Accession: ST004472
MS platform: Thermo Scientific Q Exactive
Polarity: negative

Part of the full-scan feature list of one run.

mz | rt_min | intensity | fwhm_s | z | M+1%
393.241 | 4.31 | 2.6e5 | 8 | 1 | 25
146.024 | 4.31 | 2.6e5 | 260 | - | -
345.281 | 4.31 | 2.5e5 | 7 | - | -
98.949 | 4.31 | 2.4e5 | 7 | - | -
136.015 | 4.31 | 2.2e5 | 10 | - | -
137.986 | 4.31 | 2.1e5 | 23 | - | -
339.326 | 4.31 | 2.0e5 | 8 | - | -
112.004 | 4.31 | 2.0e5 | 7 | - | -
297.280 | 4.31 | 1.8e5 | 7 | - | -
367.358 | 4.31 | 1.7e5 | 7 | - | -
92.025 | 4.31 | 1.4e5 | 23 | - | -
325.184 | 4.31 | 1.3e5 | 13 | - | -
273.033 | 4.31 | 1.3e5 | 8 | - | -
581.514 | 4.31 | 1.2e5 | 6 | - | -
209.067 | 4.31 | 1.1e5 | 8 | - | -
303.232 | 4.31 | 1.1e5 | 8 | - | -
183.004 | 4.31 | 1.1e5 | 92 | - | -
122.975 | 4.31 | 1.0e5 | 23 | - | -
142.051 | 4.31 | 1.0e5 | 11 | - | -
325.311 | 4.31 | 1.0e5 | 7 | - | -
380.032 | 4.31 | 1.0e5 | 4 | - | -
255.233 | 4.34 | 1.8e8 | 6 | 1 | 17
283.264 | 4.34 | 1.3e8 | 7 | 1 | 19
227.201 | 4.34 | 8.5e6 | 6 | 1 | 16
329.152 | 4.34 | 8.1e6 | 6 | 1 | 17
539.503 | 4.34 | 3.0e6 | 6 | - | -
351.220 | 4.34 | 2.6e6 | 6 | 1 | 13
511.472 | 4.34 | 2.0e6 | 6 | 1 | 30
241.217 | 4.34 | 1.9e6 | 6 | 1 | 21
269.248 | 4.34 | 1.6e6 | 6 | 1 | 15
319.240 | 4.34 | 1.4e6 | 6 | - | -
297.243 | 4.34 | 1.4e6 | 7 | 1 | 18
315.254 | 4.34 | 8.3e5 | 6 | 1 | 15
291.209 | 4.34 | 8.3e5 | 6 | - | -
279.233 | 4.34 | 7.9e5 | 6 | 1 | 18
299.026 | 4.34 | 7.7e5 | 7 | - | -
213.186 | 4.34 | 5.6e5 | 7 | - | -
343.285 | 4.34 | 4.4e5 | 7 | - | -
253.217 | 4.34 | 4.2e5 | 6 | - | -
253.123 | 4.34 | 3.4e5 | 6 | - | -
155.082 | 4.34 | 2.9e5 | 8 | - | -
84.009 | 4.34 | 2.9e5 | 6 | - | -
324.181 | 4.34 | 2.7e5 | 6 | - | -
353.013 | 4.34 | 2.6e5 | 7 | - | -
393.267 | 4.34 | 2.4e5 | 6 | - | -
135.045 | 4.34 | 2.3e5 | 32 | - | -
139.015 | 4.34 | 2.0e5 | 8 | - | -
421.298 | 4.34 | 1.9e5 | 7 | - | -
137.940 | 4.34 | 1.8e5 | 20 | - | -
301.238 | 4.34 | 1.8e5 | 6 | - | -
112.985 | 4.34 | 1.7e5 | 426 | - | -
151.040 | 4.34 | 1.7e5 | 16 | - | -
179.035 | 4.34 | 1.6e5 | 6 | - | -
439.283 | 4.34 | 1.6e5 | 6 | - | -
300.025 | 4.34 | 1.5e5 | 7 | - | -
328.168 | 4.34 | 1.5e5 | 4 | - | -
189.067 | 4.34 | 1.4e5 | 6 | - | -
393.277 | 4.34 | 1.4e5 | 4 | - | -
182.020 | 4.34 | 1.2e5 | 7 | - | -
327.181 | 4.34 | 1.2e5 | 22 | - | -
162.031 | 4.34 | 1.1e5 | 10 | - | -
197.154 | 4.34 | 1.0e5 | 6 | - | -
235.134 | 4.34 | 9.9e4 | 7 | - | -
121.029 | 4.36 | 1.7e7 | 6 | 1 | 7
157.123 | 4.36 | 1.1e7 | 6 | 1 | 9
143.107 | 4.36 | 6.6e6 | 6 | 1 | 8
199.170 | 4.36 | 4.7e6 | 7 | 1 | 14
163.076 | 4.36 | 3.2e6 | 6 | 1 | 11
171.139 | 4.36 | 2.5e6 | 6 | 1 | 9
225.007 | 4.36 | 1.9e6 | 7 | - | -
167.020 | 4.36 | 1.5e6 | 4 | - | -
269.212 | 4.36 | 1.0e6 | 6 | 1 | 16
171.102 | 4.36 | 8.8e5 | 7 | - | -
217.042 | 4.36 | 7.4e5 | 4 | - | -
271.228 | 4.36 | 7.4e5 | 6 | - | -
278.995 | 4.36 | 6.9e5 | 4 | - | -
185.154 | 4.36 | 6.8e5 | 6 | 1 | 10
299.259 | 4.36 | 6.2e5 | 6 | 1 | 20
138.019 | 4.36 | 5.4e5 | 435 | - | -
187.097 | 4.36 | 3.7e5 | 7 | - | -
84.020 | 4.36 | 3.7e5 | 6 | - | -
149.024 | 4.36 | 3.6e5 | 22 | - | -
253.144 | 4.36 | 3.5e5 | 6 | - | -
213.149 | 4.36 | 3.5e5 | 6 | - | -
185.082 | 4.36 | 3.4e5 | 7 | - | -
149.060 | 4.36 | 3.2e5 | 6 | - | -
280.992 | 4.36 | 3.1e5 | 4 | - | -
185.118 | 4.36 | 3.1e5 | 6 | - | -
165.055 | 4.36 | 3.0e5 | 4 | - | -
122.024 | 4.36 | 2.8e5 | 25 | - | -
87.009 | 4.36 | 2.7e5 | 10 | - | -
295.227 | 4.36 | 2.7e5 | 6 | - | -
93.034 | 4.36 | 2.6e5 | 7 | - | -
149.009 | 4.36 | 2.5e5 | 7 | - | -
226.007 | 4.36 | 2.4e5 | 6 | - | -
173.118 | 4.36 | 2.1e5 | 6 | - | -
164.035 | 4.36 | 2.1e5 | 8 | - | -
145.087 | 4.36 | 2.0e5 | 6 | - | -
313.238 | 4.36 | 2.0e5 | 6 | - | -
159.102 | 4.36 | 1.9e5 | 6 | - | -
106.041 | 4.36 | 1.9e5 | 9 | - | -
116.928 | 4.36 | 1.8e5 | 42 | - | -
302.985 | 4.36 | 1.8e5 | 7 | - | -
141.092 | 4.36 | 1.8e5 | 7 | - | -
131.071 | 4.36 | 1.7e5 | 7 | - | -
150.056 | 4.36 | 1.6e5 | 8 | - | -
168.019 | 4.36 | 1.5e5 | 6 | - | -
165.040 | 4.36 | 1.4e5 | 6 | - | -
243.196 | 4.36 | 1.4e5 | 6 | - | -
161.035 | 4.36 | 1.4e5 | 10 | - | -
301.005 | 4.36 | 1.4e5 | 7 | - | -
141.067 | 4.36 | 1.4e5 | 6 | - | -
169.123 | 4.36 | 1.3e5 | 7 | - | -
119.025 | 4.36 | 1.3e5 | 10 | - | -
253.087 | 4.36 | 1.3e5 | 7 | - | -
173.004 | 4.36 | 1.3e5 | 8 | - | -
189.030 | 4.36 | 1.3e5 | 8 | - | -
155.107 | 4.36 | 1.2e5 | 6 | - | -
187.134 | 4.36 | 1.2e5 | 6 | - | -
311.222 | 4.36 | 1.2e5 | 4 | - | -
308.186 | 4.36 | 1.2e5 | 6 | - | -
215.092 | 4.36 | 1.1e5 | 7 | - | -
209.154 | 4.36 | 1.1e5 | 8 | - | -
148.040 | 4.36 | 1.1e5 | 8 | - | -
285.207 | 4.36 | 1.0e5 | 6 | - | -
113.024 | 4.36 | 1.0e5 | 7 | - | -
341.269 | 4.36 | 1.0e5 | 10 | - | -
137.035 | 4.36 | 1.0e5 | 8 | - | -
101.061 | 4.38 | 2.9e6 | 6 | 1 | 5
115.076 | 4.38 | 2.9e6 | 6 | 1 | 7
129.092 | 4.38 | 1.4e6 | 6 | - | -
265.075 | 4.38 | 8.3e5 | 7 | 1 | 10
95.025 | 4.38 | 5.2e5 | 7 | - | -
267.090 | 4.38 | 4.7e5 | 7 | - | -
235.181 | 4.38 | 4.5e5 | 6 | - | -
85.029 | 4.38 | 4.3e5 | 9 | - | -
183.066 | 4.38 | 3.9e5 | 11 | - | -
201.113 | 4.38 | 3.6e5 | 6 | - | -
136.040 | 4.38 | 2.9e5 | 6 | - | -
92.928 | 4.38 | 2.7e5 | 7 | - | -
94.925 | 4.38 | 2.2e5 | 6 | - | -
215.015 | 4.38 | 2.1e5 | 11 | - | -
227.004 | 4.38 | 1.5e5 | 6 | - | -
88.004 | 4.38 | 1.2e5 | 25 | - | -
183.102 | 4.38 | 1.1e5 | 8 | - | -
114.936 | 4.43 | 3.3e5 | 25 | - | -
116.934 | 4.43 | 1.5e5 | 22 | - | -
258.921 | 4.53 | 1.1e5 | 70 | - | -
235.953 | 4.56 | 2.3e5 | 77 | - | -
95.980 | 4.68 | 2.8e5 | 226 | - | -
76.970 | 4.71 | 6.8e5 | 210 | - | -
96.977 | 4.71 | 2.0e5 | 214 | - | -
242.176 | 5.08 | 1.8e5 | 25 | 1 | 13
221.104 | 5.28 | 1.2e5 | 224 | - | -
208.934 | 5.76 | 1.9e5 | 67 | - | -
330.919 | 5.76 | 1.1e5 | 69 | - | -
92.928 | 5.83 | 2.9e5 | 49 | - | -
94.925 | 5.91 | 2.0e5 | 51 | - | -
119.947 | 5.98 | 2.1e5 | 122 | - | -
146.966 | 6.01 | 4.2e5 | 151 | - | -
356.171 | 6.48 | 4.0e5 | 50 | 1 | 18
329.152 | 6.48 | 1.9e5 | 52 | 1 | 19
293.176 | 6.50 | 4.5e6 | 56 | 1 | 18
126.905 | 6.50 | 2.6e6 | 264 | - | -
236.105 | 6.50 | 3.3e5 | 53 | 1 | 13
221.154 | 6.50 | 2.3e5 | 58 | - | -
86.025 | 6.60 | 1.7e5 | 256 | - | -
219.175 | 6.65 | 2.7e5 | 185 | 1 | 17
135.045 | 6.92 | 1.5e5 | 170 | 1 | 9
165.055 | 6.92 | 1.3e5 | 18 | - | -
352.213 | 6.92 | 1.1e5 | 50 | 1 | 20
144.045 | 6.97 | 3.5e5 | 34 | 1 | 10
327.181 | 7.04 | 1.5e5 | 12 | 1 | 17
136.026 | 7.07 | 2.6e5 | 24 | 1 | 5
106.041 | 7.07 | 1.0e5 | 24 | - | -
235.181 | 7.09 | 1.8e5 | 24 | 1 | 14
171.102 | 7.12 | 1.7e5 | 16 | - | -
265.075 | 7.17 | 6.4e5 | 12 | 1 | 10
267.090 | 7.17 | 3.8e5 | 12 | 1 | 9
242.176 | 7.17 | 2.0e5 | 7 | - | -
136.040 | 7.17 | 2.0e5 | 15 | - | -
139.015 | 7.17 | 1.2e5 | 15 | - | -
161.035 | 7.17 | 9.9e4 | 15 | - | -
98.025 | 7.19 | 2.7e5 | 27 | - | -
215.015 | 7.19 | 1.9e5 | 10 | - | -
117.056 | 7.19 | 1.2e5 | 46 | - | -
87.045 | 7.22 | 6.5e5 | 240 | 1 | 4
95.025 | 7.22 | 5.6e5 | 9 | 1 | 3
114.936 | 7.22 | 4.0e5 | 42 | - | -
137.024 | 7.22 | 2.4e5 | 7 | - | -
84.020 | 7.22 | 2.3e5 | 7 | - | -
73.029 | 7.24 | 2.3e6 | 24 | 1 | 3
224.165 | 7.24 | 4.0e5 | 13 | 1 | 12
208.934 | 7.24 | 2.7e5 | 10 | - | -
190.037 | 7.24 | 2.3e5 | 10 | - | -
116.934 | 7.24 | 1.8e5 | 61 | - | -
250.981 | 7.24 | 1.0e5 | 18 | - | -
134.973 | 7.24 | 1.0e5 | 111 | - | -
172.958 | 7.27 | 8.2e5 | 104 | - | -
208.065 | 7.27 | 2.8e5 | 9 | - | -
135.031 | 7.27 | 2.2e5 | 13 | - | -
176.983 | 7.27 | 1.8e5 | 140 | - | -
154.947 | 7.32 | 4.0e5 | 101 | - | -
235.953 | 7.39 | 3.9e5 | 89 | - | -
196.994 | 7.39 | 3.6e5 | 107 | 1 | 3
166.983 | 7.39 | 2.0e5 | 128 | - | -
135.042 | 7.39 | 1.2e5 | 24 | - | -
278.000 | 7.44 | 1.9e5 | 89 | - | -
134.047 | 7.46 | 1.6e5 | 215 | - | -
183.012 | 7.54 | 1.3e5 | 9 | - | -
156.998 | 7.56 | 1.0e5 | 307 | - | -
194.906 | 8.60 | 2.9e5 | 67 | - | -
236.953 | 8.60 | 1.4e5 | 79 | - | -
134.894 | 8.65 | 2.5e5 | 79 | - | -
117.928 | 8.68 | 1.0e5 | 82 | - | -
116.928 | 8.73 | 8.2e5 | 82 | - | -
162.960 | 8.95 | 1.2e5 | 172 | - | -
188.939 | 8.95 | 1.1e5 | 171 | - | -
124.984 | 9.57 | 4.8e5 | 10 | - | -
267.094 | 9.57 | 4.0e5 | 10 | 1 | 7
201.124 | 9.57 | 1.6e5 | 10 | - | -
242.151 | 9.74 | 1.1e5 | 9 | - | -
158.939 | 10.09 | 1.0e5 | 34 | - | -
196.025 | 10.21 | 1.8e5 | 31 | - | -
232.979 | 10.21 | 1.2e5 | 34 | - | -
120.020 | 10.21 | 1.0e5 | 26 | 1 | 15
87.020 | 10.23 | 2.2e5 | 38 | - | -
140.963 | 10.23 | 1.2e5 | 29 | - | -
88.004 | 10.23 | 1.0e5 | 20 | - | -
179.038 | 10.26 | 1.3e6 | 20 | 1 | 8
130.087 | 10.26 | 2.8e5 | 469 | 1 | 8
215.015 | 10.26 | 1.0e5 | 16 | - | -
119.017 | 10.28 | 2.6e6 | 28 | - | -
116.972 | 10.28 | 1.7e5 | 72 | - | -
120.016 | 10.28 | 1.4e5 | 28 | - | -
165.022 | 10.28 | 1.1e5 | 17 | - | -
147.946 | 10.28 | 1.1e5 | 47 | - | -
141.070 | 10.28 | 1.0e5 | 12 | - | -
224.165 | 10.31 | 4.1e5 | 22 | 1 | 14
146.908 | 10.38 | 1.1e5 | 115 | - | -
141.070 | 10.40 | 1.1e5 | 15 | - | -
90.971 | 10.60 | 1.7e5 | 127 | - | -
123.988 | 10.75 | 1.7e5 | 136 | - | -
141.070 | 11.00 | 1.1e5 | 41 | - | -
140.964 | 11.19 | 1.1e5 | 7 | - | -
299.006 | 11.29 | 2.3e5 | 23 | - | -
141.070 | 11.29 | 1.1e5 | 10 | - | -
299.006 | 11.39 | 2.6e5 | 6 | - | -
140.963 | 11.43 | 1.3e5 | 29 | - | -
156.990 | 11.48 | 4.7e5 | 276 | 1 | 4
141.017 | 11.51 | 9.9e6 | 174 | 1 | 4
202.026 | 11.51 | 4.6e5 | 44 | 1 | 18
143.991 | 11.51 | 3.8e5 | 260 | - | -
234.976 | 11.51 | 3.2e5 | 50 | 1 | 6
283.028 | 11.51 | 3.0e5 | 41 | 1 | 10
132.868 | 11.51 | 1.2e5 | 38 | - | -
217.003 | 11.53 | 5.8e6 | 40 | 1 | 7
201.025 | 11.53 | 3.7e6 | 44 | 1 | 6
299.006 | 11.53 | 2.8e5 | 10 | 1 | 8
256.995 | 11.53 | 2.4e5 | 46 | 1 | 7
236.992 | 11.53 | 1.3e5 | 43 | 1 | 13
220.996 | 11.53 | 1.3e5 | 38 | - | -
359.015 | 11.53 | 1.2e5 | 32 | 1 | 14
140.964 | 11.53 | 1.1e5 | 18 | - | -
141.070 | 11.56 | 1.3e5 | 4 | - | -
174.992 | 11.58 | 8.4e5 | 47 | - | -
88.004 | 11.58 | 1.0e5 | 10 | - | -
132.982 | 11.61 | 2.8e5 | 44 | - | -
128.035 | 11.61 | 1.3e5 | 9 | 1 | 8
116.035 | 11.63 | 2.5e5 | 7 | - | -
124.007 | 11.66 | 1.4e5 | 8 | - | -
139.999 | 11.93 | 1.5e5 | 10 | - | -
270.942 | 12.21 | 1.1e5 | 149 | - | -
146.966 | 12.73 | 2.6e6 | 356 | - | -
101.981 | 12.73 | 1.2e5 | 110 | - | -
181.009 | 12.75 | 3.0e5 | 231 | - | -
204.970 | 12.75 | 2.6e5 | 154 | - | -
141.070 | 13.22 | 1.0e5 | 6 | - | -
140.964 | 13.27 | 1.1e5 | 42 | - | -
141.070 | 13.32 | 1.1e5 | 22 | - | -
145.050 | 13.37 | 2.3e5 | 23 | - | -
246.981 | 13.37 | 2.3e5 | 152 | - | -
123.902 | 13.39 | 4.8e5 | 77 | - | -
125.899 | 13.39 | 1.5e5 | 83 | - | -
223.020 | 13.41 | 2.5e5 | 138 | - | -
203.023 | 13.44 | 3.0e5 | 71 | 1 | 8
299.006 | 13.44 | 2.0e5 | 63 | - | -
131.035 | 13.46 | 4.6e5 | 20 | 1 | 6
202.028 | 13.49 | 1.3e5 | 79 | - | -
77.015 | 13.49 | 1.0e5 | 78 | - | -
117.019 | 13.51 | 2.9e5 | 23 | 1 | 7
283.028 | 13.51 | 2.5e5 | 68 | 1 | 5
125.900 | 13.51 | 2.0e5 | 77 | - | -
365.031 | 13.51 | 1.2e5 | 63 | - | -
381.009 | 13.51 | 1.1e5 | 64 | 1 | 14
103.003 | 13.56 | 2.8e5 | 19 | - | -
215.837 | 13.56 | 1.2e5 | 71 | - | -
237.952 | 13.73 | 1.6e5 | 10 | - | -
237.953 | 13.80 | 2.0e5 | 6 | - | -
237.953 | 13.92 | 1.6e5 | 9 | - | -
159.893 | 14.07 | 1.3e5 | 6 | - | -
96.960 | 14.09 | 7.9e5 | 19 | - | -
161.894 | 14.12 | 1.1e5 | 22 | - | -
118.927 | 14.14 | 4.5e5 | 29 | - | -
240.870 | 14.14 | 4.4e5 | 22 | - | -
238.870 | 14.14 | 3.2e5 | 20 | - | -
237.871 | 14.14 | 3.1e5 | 19 | - | -
162.893 | 14.14 | 2.9e5 | 23 | - | -
234.872 | 14.14 | 2.7e5 | 20 | - | -
236.870 | 14.14 | 1.7e5 | 23 | - | -
159.893 | 14.14 | 1.7e5 | 17 | - | -
239.871 | 14.14 | 1.6e5 | 20 | - | -
164.895 | 14.14 | 1.2e5 | 23 | - | -
158.893 | 14.14 | 1.1e5 | 20 | - | -
160.892 | 14.16 | 2.1e5 | 20 | - | -
156.894 | 14.16 | 1.8e5 | 22 | - | -
194.818 | 14.16 | 1.3e5 | 7 | - | -
100.926 | 14.16 | 1.0e5 | 26 | - | -
116.968 | 14.19 | 2.7e5 | 10 | 1 | 11
116.888 | 14.19 | 2.1e5 | 9 | - | -
194.992 | 14.19 | 1.7e5 | 22 | 1 | 17
242.872 | 14.19 | 1.5e5 | 22 | - | -
273.883 | 14.21 | 4.4e5 | 27 | - | -
218.942 | 14.21 | 1.6e5 | 27 | - | -
137.891 | 14.21 | 1.4e5 | 23 | - | -
158.993 | 14.21 | 1.3e5 | 19 | - | -
116.928 | 14.24 | 1.8e7 | 29 | 1 | 0
194.905 | 14.24 | 1.5e7 | 29 | - | -
134.894 | 14.24 | 3.7e6 | 23 | - | -
236.952 | 14.24 | 2.9e6 | 29 | 1 | 3
272.883 | 14.24 | 2.2e6 | 27 | - | -
117.928 | 14.24 | 2.0e6 | 30 | 1 | 7
136.891 | 14.24 | 1.2e6 | 25 | - | -
192.911 | 14.24 | 7.8e5 | 30 | - | -
115.921 | 14.24 | 7.6e5 | 29 | 1 | 10
135.894 | 14.24 | 4.2e5 | 23 | - | -
226.830 | 14.24 | 3.3e5 | 19 | - | -
274.879 | 14.24 | 2.8e5 | 17 | - | -
196.904 | 14.24 | 2.5e5 | 26 | - | -
350.860 | 14.24 | 2.3e5 | 26 | 1 | 28
294.831 | 14.24 | 1.6e5 | 14 | 1 | 23
234.958 | 14.24 | 1.4e5 | 27 | - | -
284.919 | 14.24 | 1.1e5 | 27 | - | -
176.895 | 14.24 | 1.0e5 | 27 | - | -
195.905 | 14.26 | 2.5e6 | 29 | 1 | 8
99.926 | 14.26 | 9.9e5 | 29 | - | -
114.934 | 14.26 | 9.2e5 | 30 | - | -
196.902 | 14.26 | 8.5e5 | 17 | - | -
158.939 | 14.26 | 4.3e5 | 25 | - | -
237.952 | 14.26 | 4.2e5 | 26 | 1 | 11
161.913 | 14.26 | 3.7e5 | 22 | - | -
216.853 | 14.26 | 2.9e5 | 14 | - | -
132.900 | 14.26 | 2.2e5 | 20 | - | -
143.915 | 14.26 | 2.1e5 | 35 | - | -
290.893 | 14.26 | 1.7e5 | 30 | - | -
174.934 | 14.26 | 1.3e5 | 28 | - | -
198.897 | 14.26 | 1.3e5 | 16 | - | -
276.874 | 14.26 | 1.0e5 | 13 | - | -
98.972 | 14.29 | 8.2e5 | 23 | - | -
132.923 | 14.29 | 4.7e5 | 29 | - | -
314.930 | 14.31 | 4.6e5 | 35 | 1 | 16
96.976 | 14.31 | 2.7e5 | 36 | - | -
116.969 | 14.31 | 2.4e5 | 26 | - | -
194.993 | 14.31 | 1.6e5 | 10 | - | -
270.888 | 14.31 | 1.1e5 | 26 | - | -
201.906 | 14.31 | 1.0e5 | 23 | - | -
114.936 | 14.45 | 4.9e5 | 292 | - | -
106.041 | 14.55 | 1.1e5 | 6 | - | -
116.934 | 14.62 | 2.2e5 | 306 | - | -
76.970 | 14.65 | 2.3e5 | 41 | - | -
313.931 | 14.72 | 4.0e5 | 47 | - | -
355.978 | 14.72 | 1.1e5 | 47 | - | -
174.955 | 14.72 | 1.0e5 | 25 | - | -
126.905 | 14.92 | 2.4e6 | 283 | - | -
76.970 | 14.92 | 2.2e5 | 6 | - | -
173.957 | 14.92 | 1.8e5 | 47 | - | -
172.958 | 14.94 | 1.7e6 | 49 | - | -
235.953 | 14.94 | 1.2e6 | 52 | - | -
154.947 | 14.94 | 8.0e5 | 49 | - | -
196.994 | 14.94 | 6.7e5 | 46 | 1 | 3
278.000 | 14.94 | 6.7e5 | 57 | 1 | 3
320.047 | 14.94 | 1.9e5 | 53 | - | -
174.955 | 14.94 | 1.1e5 | 16 | - | -
208.934 | 14.94 | 1.1e5 | 40 | - | -
232.979 | 14.97 | 3.1e5 | 47 | - | -
232.924 | 14.97 | 1.8e5 | 40 | - | -
221.030 | 14.97 | 1.0e5 | 48 | - | -
156.998 | 14.97 | 1.0e5 | 59 | - | -
99.006 | 15.22 | 4.7e5 | 292 | 1 | 3
146.966 | 15.74 | 3.9e6 | 75 | - | -
105.989 | 15.76 | 1.1e6 | 118 | - | -
161.913 | 16.91 | 1.0e5 | 119 | - | -
76.970 | 17.10 | 1.4e5 | 11 | - | -
320.047 | 17.13 | 1.6e5 | 94 | - | -
355.978 | 17.13 | 1.2e5 | 83 | 1 | 18
278.000 | 17.14 | 8.1e5 | 99 | - | -
76.970 | 17.20 | 1.5e5 | 6 | - | -
76.970 | 17.32 | 1.6e5 | 22 | - | -
247.990 | 17.49 | 3.0e5 | 100 | - | -
313.931 | 17.64 | 6.4e5 | 97 | - | -
237.950 | 17.69 | 1.5e5 | 102 | - | -
235.953 | 17.75 | 2.2e6 | 107 | - | -
356.171 | 17.75 | 1.0e5 | 117 | - | -
96.960 | 18.83 | 1.1e5 | 11 | - | -
76.970 | 18.93 | 1.3e5 | 11 | - | -
